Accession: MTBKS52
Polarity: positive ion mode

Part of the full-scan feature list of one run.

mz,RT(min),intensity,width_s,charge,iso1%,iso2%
539.552,15.67,3.0e1,12,-,-,-
609.619,15.67,2.9e1,4,-,-,-
678.683,15.67,2.4e1,9,-,-,-
480.442,15.67,1.7e1,5,-,-,-
313.919,15.67,1.3e1,5,-,-,-
596.619,15.68,3.5e1,19,-,-,-
407.342,15.68,3.4e1,5,-,-,-
586.562,15.68,2.4e1,4,-,-,-
138.983,15.68,2.0e1,4,-,-,-
625.648,15.68,1.8e1,6,-,-,-
136.025,15.68,1.3e1,6,-,-,-
588.555,15.69,3.5e1,6,-,-,-
546.514,15.69,3.0e1,4,-,-,-
648.649,15.69,3.8e1,19,-,-,-
146.986,15.69,3.5e1,5,-,-,-
145.962,15.69,2.6e1,12,-,-,-
555.569,15.69,2.2e1,4,-,-,-
547.503,15.69,1.9e1,8,-,-,-
651.661,15.69,1.9e1,3,-,-,-
653.680,15.69,1.6e1,4,-,-,-
413.277,15.69,1.4e1,4,-,-,-
149.028,15.69,1.2e1,7,-,-,-
618.608,15.70,3.9e1,9,-,-,-
572.529,15.70,2.4e1,5,-,-,-
666.703,15.70,2.3e1,7,-,-,-
102.095,15.70,1.4e1,6,-,-,-
470.473,15.70,1.2e1,4,-,-,-
522.511,15.71,4.0e1,12,-,-,-
569.617,15.71,2.0e1,5,-,-,-
528.558,15.71,1.7e1,3,-,-,-
492.458,15.71,1.3e1,5,-,-,-
105.959,15.71,1.1e1,7,-,-,-
773.541,15.71,7.1e0,4,-,-,-
616.578,15.72,2.9e1,4,-,-,-
518.476,15.72,1.7e1,6,-,-,-
215.133,15.72,8.1e0,4,-,-,-
574.554,15.73,3.8e1,5,-,-,-
223.993,15.73,3.7e1,11,-,-,-
674.659,15.73,3.0e1,8,-,-,-
609.628,15.73,3.0e1,4,-,-,-
541.558,15.73,2.0e1,7,-,-,-
716.689,15.73,1.5e1,4,-,-,-
273.170,15.73,1.3e1,6,-,-,-
550.551,15.74,4.3e1,9,-,-,-
676.680,15.74,2.8e1,9,-,-,-
597.619,15.74,1.7e1,4,-,-,-
927.242,15.74,1.7e1,3,-,-,-
113.973,15.74,1.2e1,9,-,-,-
660.644,15.75,3.3e1,5,-,-,-
186.984,15.75,3.1e1,3,-,-,-
498.506,15.75,3.1e1,13,-,-,-
658.631,15.75,2.8e1,6,-,-,-
726.678,15.75,9.1e0,5,-,-,-
622.628,15.75,4.3e1,6,-,-,-
506.472,15.75,2.3e1,7,-,-,-
499.516,15.75,9.2e0,4,-,-,-
548.525,15.76,4.1e1,23,-,-,-
384.352,15.76,3.4e1,6,-,-,-
595.609,15.76,2.6e1,4,-,-,-
539.534,15.76,2.6e1,4,-,-,-
696.643,15.76,1.7e1,3,-,-,-
629.607,15.76,1.5e1,4,-,-,-
641.591,15.76,1.2e1,4,-,-,-
487.376,15.76,9.1e0,4,-,-,-
643.605,15.77,2.4e1,6,-,-,-
585.526,15.77,2.3e1,4,-,-,-
631.603,15.77,2.1e1,7,-,-,-
182.197,15.77,1.9e1,13,-,-,-
584.624,15.77,1.7e1,8,-,-,-
724.659,15.77,1.3e1,6,-,-,-
662.674,15.78,3.6e1,5,-,-,-
607.606,15.78,2.8e1,10,-,-,-
621.624,15.78,2.6e1,7,-,-,-
715.217,15.78,2.5e1,6,-,-,-
563.536,15.78,1.9e1,4,-,-,-
653.663,15.78,1.8e1,5,-,-,-
706.745,15.78,1.6e1,5,-,-,-
579.571,15.79,3.5e1,7,-,-,-
551.550,15.79,3.4e1,3,-,-,-
146.989,15.79,3.2e1,4,-,-,-
553.560,15.79,3.2e1,6,-,-,-
507.486,15.79,1.6e1,7,-,-,-
101.509,15.79,1.6e1,4,-,-,-
691.684,15.79,1.6e1,6,-,-,-
787.510,15.79,9.4e0,5,-,-,-
158.971,15.79,7.1e0,5,-,-,-
186.988,15.80,3.8e1,16,-,-,-
512.528,15.80,3.4e1,9,-,-,-
595.601,15.80,3.0e1,9,-,-,-
407.349,15.80,1.6e1,4,-,-,-
149.939,15.80,9.4e0,5,-,-,-
105.963,15.80,6.1e0,3,-,-,-
628.599,15.80,2.9e1,5,-,-,-
637.646,15.80,2.6e1,6,-,-,-
102.131,15.80,2.2e1,13,-,-,-
115.967,15.80,1.9e1,12,-,-,-
668.610,15.80,1.9e1,6,-,-,-
236.188,15.80,6.1e0,5,-,-,-
522.520,15.81,3.8e1,8,-,-,-
565.558,15.81,3.2e1,8,-,-,-
